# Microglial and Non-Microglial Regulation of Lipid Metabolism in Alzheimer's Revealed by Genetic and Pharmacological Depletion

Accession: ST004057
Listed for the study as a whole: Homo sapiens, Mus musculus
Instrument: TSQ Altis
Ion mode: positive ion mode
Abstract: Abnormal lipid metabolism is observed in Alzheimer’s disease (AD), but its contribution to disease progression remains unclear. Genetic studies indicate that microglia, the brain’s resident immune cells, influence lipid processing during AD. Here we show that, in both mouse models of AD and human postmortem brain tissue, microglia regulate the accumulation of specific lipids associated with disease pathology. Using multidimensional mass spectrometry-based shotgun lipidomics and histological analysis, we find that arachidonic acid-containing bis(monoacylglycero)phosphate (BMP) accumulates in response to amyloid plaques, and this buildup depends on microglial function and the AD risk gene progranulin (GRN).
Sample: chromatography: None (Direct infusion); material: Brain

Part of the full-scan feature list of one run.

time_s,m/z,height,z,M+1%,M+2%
5,933.3,3.4e5,-,-,-
9,976.2,2.8e5,-,-,-
11,893.0,3.3e5,-,-,-
11,960.0,2.9e5,-,-,-
13,896.0,3.0e5,-,-,-
15,716.8,3.0e5,-,-,-
15,921.1,2.9e5,-,-,-
15,923.0,3.4e5,-,-,-
15,868.9,3.3e5,-,-,-
16,838.0,3.4e5,-,-,-
16,882.9,3.3e5,-,-,-
16,622.1,3.0e5,-,-,-
16,973.2,2.7e5,-,-,-
17,989.3,3.0e5,-,-,-
17,906.1,3.2e5,-,-,-
18,917.3,3.4e5,-,-,-
19,934.3,3.4e5,-,-,-
19,519.6,3.3e5,-,-,-
20,976.2,3.0e5,-,-,-
20,893.8,3.0e5,-,-,-
20,748.0,3.5e5,-,-,-
21,990.9,3.4e5,-,-,-
21,640.0,3.1e5,-,-,-
21,964.2,3.4e5,-,-,-
22,707.7,2.7e5,-,-,-
22,936.1,2.6e5,-,-,-
23,933.1,2.6e5,-,-,-
24,920.9,3.4e5,-,-,-
24,985.2,3.1e5,-,-,-
24,869.1,3.0e5,-,-,-
24,919.7,3.2e5,-,-,-
25,506.9,3.4e5,-,-,-
25,992.0,3.3e5,-,-,-
25,685.0,3.3e5,-,-,-
25,958.9,3.1e5,-,-,-
26,956.2,3.2e5,-,-,-
26,525.7,3.2e5,-,-,-
27,980.1,3.3e5,-,-,-
28,576.8,3.4e5,-,-,-
28,864.2,3.4e5,-,-,-
28,975.6,3.4e5,-,-,-
29,991.7,3.4e5,-,-,-
30,974.2,2.8e5,-,-,-
30,876.0,2.9e5,-,-,-
30,919.2,2.7e5,-,-,-
30,708.0,2.6e5,-,-,-
31,913.1,3.4e5,-,-,-
31,956.0,2.6e5,-,-,-
32,751.9,3.2e5,-,-,-
33,971.3,3.4e5,-,-,-
33,965.9,2.9e5,-,-,-
33,601.9,2.7e5,-,-,-
33,623.9,3.4e5,-,-,-
33,609.8,3.2e5,-,-,-
33,964.4,3.1e5,-,-,-
34,847.8,2.7e5,-,-,-
34,845.9,3.3e5,-,-,-
35,885.2,3.3e5,-,-,-
35,992.9,3.1e5,-,-,-
35,994.8,3.1e5,-,-,-
35,956.9,2.9e5,-,-,-
35,955.2,3.2e5,-,-,-
35,933.2,2.7e5,-,-,-
36,951.9,3.3e5,1,96,-
36,843.9,2.9e5,-,-,-
37,890.2,3.4e5,-,-,-
37,704.8,3.3e5,-,-,-
37,852.0,3.1e5,-,-,-
38,978.2,3.4e5,-,-,-
38,975.2,3.4e5,-,-,-
38,935.2,2.1e5,-,-,-
39,864.1,3.4e5,-,-,-
39,846.0,3.4e5,-,-,-
39,954.0,3.1e5,-,-,-
39,866.9,3.1e5,-,-,-
39,672.0,3.1e5,-,-,-
40,709.9,3.4e5,-,-,-
40,719.9,2.9e5,-,-,-
41,886.0,3.4e5,-,-,-
41,993.5,3.4e5,-,-,-
42,641.0,3.4e5,-,-,-
42,872.7,3.2e5,-,-,-
42,956.4,3.3e5,-,-,-
43,968.0,3.2e5,-,-,-
43,629.8,2.9e5,-,-,-
44,918.5,3.3e5,-,-,-
44,942.0,2.7e5,-,-,-
45,644.2,3.1e5,-,-,-
45,966.9,3.4e5,-,-,-
45,541.9,3.1e5,-,-,-
45,976.0,2.9e5,-,-,-
46,602.9,3.4e5,-,-,-
46,927.3,3.3e5,-,-,-
46,891.1,3.2e5,-,-,-
46,534.6,3.2e5,-,-,-
46,781.8,3.1e5,-,-,-
47,905.8,3.5e5,-,-,-
47,689.0,3.4e5,-,-,-
47,667.8,2.9e5,-,-,-
48,559.8,3.3e5,-,-,-
48,944.1,2.5e5,-,-,-
48,969.6,3.1e5,-,-,-
48,953.9,3.0e5,-,-,-
49,608.9,3.4e5,-,-,-
49,928.3,3.4e5,-,-,-
49,585.7,3.3e5,-,-,-
49,977.8,3.0e5,-,-,-
49,919.3,3.0e5,-,-,-
49,927.0,3.4e5,-,-,-
49,900.8,3.3e5,-,-,-
49,883.3,3.2e5,-,-,-
49,960.6,3.2e5,-,-,-
49,994.2,2.3e5,-,-,-
50,855.3,3.4e5,-,-,-
50,879.0,3.0e5,-,-,-
50,996.1,2.9e5,-,-,-
50,997.3,3.4e5,-,-,-
50,965.1,2.8e5,1,93,-
51,949.2,3.2e5,-,-,-
51,623.6,3.2e5,-,-,-
51,983.8,3.0e5,-,-,-
51,567.6,3.5e5,-,-,-
51,621.6,3.4e5,-,-,-
52,744.0,3.4e5,-,-,-
52,978.3,3.3e5,-,-,-
52,917.9,2.8e5,-,-,-
52,959.0,2.9e5,-,-,-
52,896.0,2.6e5,-,-,-
54,970.8,3.3e5,-,-,-
54,973.4,3.2e5,-,-,-
54,995.2,3.0e5,-,-,-
54,715.2,3.3e5,-,-,-
54,983.0,2.9e5,-,-,-
54,941.2,2.7e5,-,-,-
55,994.5,2.7e5,-,-,-
55,915.1,2.7e5,-,-,-
55,934.1,3.4e5,-,-,-
55,884.8,3.4e5,-,-,-
55,544.0,3.3e5,-,-,-
55,664.0,3.2e5,-,-,-
55,985.9,2.3e5,-,-,-
55,957.0,2.3e5,-,-,-
56,826.8,3.4e5,-,-,-
56,970.2,3.2e5,-,-,-
56,628.2,3.2e5,-,-,-
56,976.2,3.0e5,1,92,-
56,914.0,3.4e5,-,-,-
56,916.2,3.3e5,-,-,-
56,992.1,3.1e5,-,-,-
56,882.1,2.7e5,-,-,-
56,963.2,2.3e5,-,-,-
57,720.7,3.1e5,-,-,-
57,933.2,3.0e5,-,-,-
57,591.8,2.8e5,-,-,-
57,950.2,2.4e5,-,-,-
57,917.4,3.3e5,-,-,-
57,995.6,3.2e5,-,-,-
57,728.0,3.2e5,-,-,-
57,875.2,2.8e5,-,-,-
57,994.1,2.7e5,-,-,-
57,923.8,2.5e5,-,-,-
57,872.9,2.4e5,-,-,-
58,919.1,3.2e5,-,-,-
58,900.8,3.1e5,-,-,-
58,968.1,2.9e5,-,-,-
58,979.4,2.8e5,-,-,-
58,733.1,3.4e5,-,-,-
58,917.9,2.9e5,-,-,-
58,925.8,2.8e5,-,-,-
59,904.3,3.4e5,-,-,-
59,990.5,3.2e5,1,82,-
59,610.0,3.1e5,-,-,-
59,984.6,3.3e5,-,-,-
59,939.1,3.1e5,-,-,-
59,967.2,2.9e5,-,-,-
59,969.3,2.7e5,-,-,-
60,623.6,3.4e5,-,-,-
60,982.4,3.3e5,-,-,-
60,953.7,3.3e5,-,-,-
60,949.4,3.2e5,-,-,-
60,901.3,3.1e5,-,-,-
60,656.4,2.9e5,-,-,-
60,936.1,2.6e5,-,-,-
60,615.7,3.2e5,-,-,-
60,921.0,3.2e5,-,-,-
60,877.0,2.9e5,-,-,-
60,837.3,2.8e5,-,-,-
301,964.4,3.4e5,-,-,-
301,729.4,3.2e5,-,-,-
301,604.0,3.2e5,-,-,-
301,778.9,2.8e5,-,-,-
303,928.2,3.0e5,-,-,-
303,953.3,2.7e5,-,-,-
303,747.9,2.7e5,-,-,-
303,637.8,2.4e5,-,-,-
303,607.6,3.2e5,-,-,-
304,751.8,3.2e5,-,-,-
304,883.3,2.9e5,-,-,-
304,982.6,2.8e5,-,-,-
304,956.1,2.3e5,-,-,-
304,980.9,1.8e5,-,-,-
305,687.0,3.4e5,-,-,-
305,950.5,2.8e5,-,-,-
305,677.1,2.8e5,-,-,-
305,954.8,2.2e5,-,-,-
306,996.9,3.1e5,-,-,-
306,951.3,3.0e5,-,-,-
306,943.0,2.7e5,-,-,-
306,698.1,2.7e5,-,-,-
306,922.9,2.3e5,-,-,-
306,942.2,2.2e5,-,-,-
307,984.2,3.0e5,-,-,-
307,648.2,3.0e5,-,-,-
307,663.2,2.9e5,-,-,-
307,703.3,2.9e5,-,-,-
307,959.1,2.5e5,-,-,-
307,655.9,2.5e5,-,-,-
307,917.1,1.9e5,-,-,-
307,686.1,2.6e5,-,-,-
307,911.0,1.9e5,-,-,-
308,908.1,3.3e5,-,-,-
308,618.9,3.2e5,-,-,-
308,825.9,3.0e5,-,-,-
308,980.4,2.8e5,-,-,-
309,933.1,3.0e5,-,-,-
309,935.9,3.0e5,-,-,-
309,988.6,2.9e5,-,-,-
309,729.9,2.9e5,-,-,-
309,975.4,2.8e5,-,-,-
309,625.7,2.6e5,-,-,-
310,984.5,3.1e5,-,-,-
310,629.7,3.0e5,-,-,-
310,685.7,2.9e5,-,-,-
310,628.7,2.7e5,-,-,-
310,611.6,2.6e5,-,-,-
310,893.2,2.3e5,-,-,-
310,865.0,2.3e5,-,-,-
310,727.8,2.2e5,-,-,-
310,664.0,1.9e5,-,-,-
311,879.8,3.2e5,-,-,-
311,617.9,2.7e5,-,-,-
311,885.9,2.4e5,-,-,-
311,628.3,2.3e5,-,-,-
311,932.3,2.3e5,-,-,-
311,941.1,2.3e5,-,-,-
311,990.2,2.3e5,-,-,-
311,983.2,2.2e5,-,-,-
312,927.3,3.0e5,-,-,-
312,873.3,2.8e5,-,-,-
312,719.8,2.7e5,-,-,-
313,986.4,3.2e5,-,-,-
313,627.8,2.8e5,-,-,-
313,705.9,2.8e5,-,-,-
313,877.0,2.7e5,-,-,-
313,674.9,2.7e5,-,-,-
314,649.1,3.0e5,-,-,-
314,826.9,2.7e5,-,-,-
314,602.2,2.7e5,-,-,-
314,750.8,2.6e5,-,-,-
314,973.2,2.5e5,-,-,-
314,984.0,2.4e5,-,-,-
315,618.4,3.3e5,-,-,-
315,991.1,2.8e5,-,-,-
315,982.1,2.8e5,-,-,-
315,660.9,2.7e5,-,-,-
315,881.0,2.4e5,-,-,-
315,744.1,1.9e5,-,-,-
315,615.8,2.6e5,-,-,-
315,994.9,2.5e5,-,-,-
315,975.1,2.0e5,-,-,-
316,684.7,3.4e5,-,-,-
316,674.0,3.3e5,-,-,-
316,967.5,3.1e5,-,-,-
316,676.8,3.0e5,-,-,-
316,892.7,2.8e5,-,-,-
316,704.1,2.5e5,-,-,-
316,957.0,2.4e5,-,-,-
317,640.8,3.3e5,-,-,-
317,863.6,2.8e5,-,-,-
317,601.9,2.6e5,-,-,-
317,708.3,2.5e5,-,-,-
318,621.9,2.7e5,-,-,-
318,993.9,2.1e5,-,-,-
319,672.1,2.5e5,-,-,-
319,888.0,2.5e5,-,-,-
319,987.1,2.3e5,-,-,-
319,977.5,3.2e5,-,-,-
319,998.6,3.1e5,-,-,-
319,988.2,2.9e5,-,-,-
319,888.8,2.7e5,-,-,-
319,604.2,2.6e5,-,-,-
319,959.1,2.2e5,-,-,-
319,900.0,2.1e5,-,-,-
320,688.3,3.4e5,-,-,-
320,868.8,3.3e5,-,-,-
321,913.2,3.3e5,-,-,-
321,627.2,3.0e5,-,-,-
321,967.0,2.7e5,-,-,-
321,942.1,2.1e5,-,-,-
321,993.0,1.8e5,-,-,-
322,642.1,3.3e5,-,-,-
322,958.3,3.2e5,-,-,-
322,732.0,3.1e5,-,-,-
322,966.3,2.5e5,-,-,-
322,969.8,2.5e5,-,-,-
322,996.9,2.4e5,-,-,-
322,923.3,2.3e5,-,-,-
322,875.8,2.3e5,-,-,-
322,715.1,2.2e5,-,-,-
323,618.3,2.8e5,-,-,-
323,920.7,2.7e5,-,-,-
323,964.9,2.5e5,-,-,-
323,981.9,2.3e5,-,-,-
323,915.0,1.5e5,-,-,-
323,882.2,3.0e5,-,-,-
323,615.3,2.9e5,-,-,-
323,617.3,2.7e5,-,-,-
323,717.0,2.5e5,-,-,-
323,960.0,1.6e5,-,-,-
324,718.4,3.2e5,-,-,-
324,873.2,2.8e5,-,-,-
324,732.8,2.7e5,-,-,-
324,964.0,2.5e5,-,-,-
324,721.1,2.4e5,-,-,-
325,634.2,2.7e5,-,-,-
325,735.9,2.6e5,-,-,-
325,916.8,2.4e5,-,-,-
326,655.5,2.9e5,-,-,-
326,612.1,2.4e5,-,-,-
326,622.2,2.4e5,-,-,-
326,950.2,2.2e5,-,-,-
326,859.0,1.8e5,-,-,-
327,871.9,2.8e5,-,-,-
327,612.6,2.5e5,-,-,-
327,678.1,2.4e5,-,-,-
327,879.1,1.2e5,-,-,-
328,657.4,3.3e5,-,-,-
328,901.3,3.2e5,-,-,-
328,702.2,2.9e5,-,-,-
328,664.4,2.8e5,-,-,-
328,928.1,2.4e5,-,-,-
328,975.1,2.3e5,-,-,-
328,909.9,2.1e5,-,-,-
329,914.0,3.4e5,-,-,-
329,646.6,3.3e5,-,-,-
329,715.9,2.8e5,-,-,-
329,883.9,2.7e5,-,-,-
329,984.9,2.4e5,-,-,-
329,978.9,2.3e5,-,-,-
329,889.0,2.3e5,-,-,-
330,964.5,2.6e5,-,-,-
330,998.7,2.6e5,-,-,-
331,676.3,3.4e5,1,67,-
331,615.0,3.1e5,-,-,-
331,900.3,3.1e5,-,-,-
331,720.2,1.9e5,-,-,-
331,666.1,3.4e5,-,-,-
331,617.6,3.3e5,-,-,-
331,867.9,2.7e5,-,-,-
331,921.8,2.0e5,-,-,-
332,898.2,2.8e5,-,-,-
332,671.9,1.9e5,-,-,-
333,748.8,3.4e5,-,-,-
333,654.6,2.9e5,-,-,-
333,605.5,2.9e5,-,-,-
333,829.8,2.4e5,-,-,-
333,704.3,2.4e5,-,-,-
333,938.9,1.8e5,-,-,-
333,969.9,1.6e5,-,-,-
334,643.5,3.2e5,-,-,-
334,720.5,2.6e5,-,-,-
334,729.2,2.4e5,-,-,-
334,927.3,2.4e5,-,-,-
334,905.9,2.3e5,-,-,-
334,991.1,2.3e5,-,-,-
335,902.3,3.1e5,-,-,-
335,658.0,2.8e5,-,-,-
335,928.9,2.8e5,-,-,-
335,998.0,2.5e5,-,-,-
335,702.4,3.4e5,-,-,-
335,687.1,3.1e5,-,-,-
335,941.0,2.7e5,-,-,-
335,622.6,2.6e5,-,-,-
335,633.3,2.5e5,-,-,-
336,666.4,3.4e5,1,68,-
336,880.1,3.3e5,-,-,-
336,927.6,3.3e5,-,-,-
336,660.8,3.2e5,-,-,-
336,659.1,3.1e5,-,-,-
336,727.6,2.9e5,-,-,-
336,995.4,2.8e5,-,-,-
336,719.7,2.7e5,-,-,-
336,988.5,2.6e5,-,-,-
336,933.0,2.6e5,-,-,-
336,949.2,2.5e5,1,94,-
336,936.0,2.5e5,-,-,-
336,744.2,2.1e5,-,-,-
337,874.9,3.2e5,-,-,-
337,698.1,2.9e5,-,-,-
337,716.5,2.8e5,-,-,-
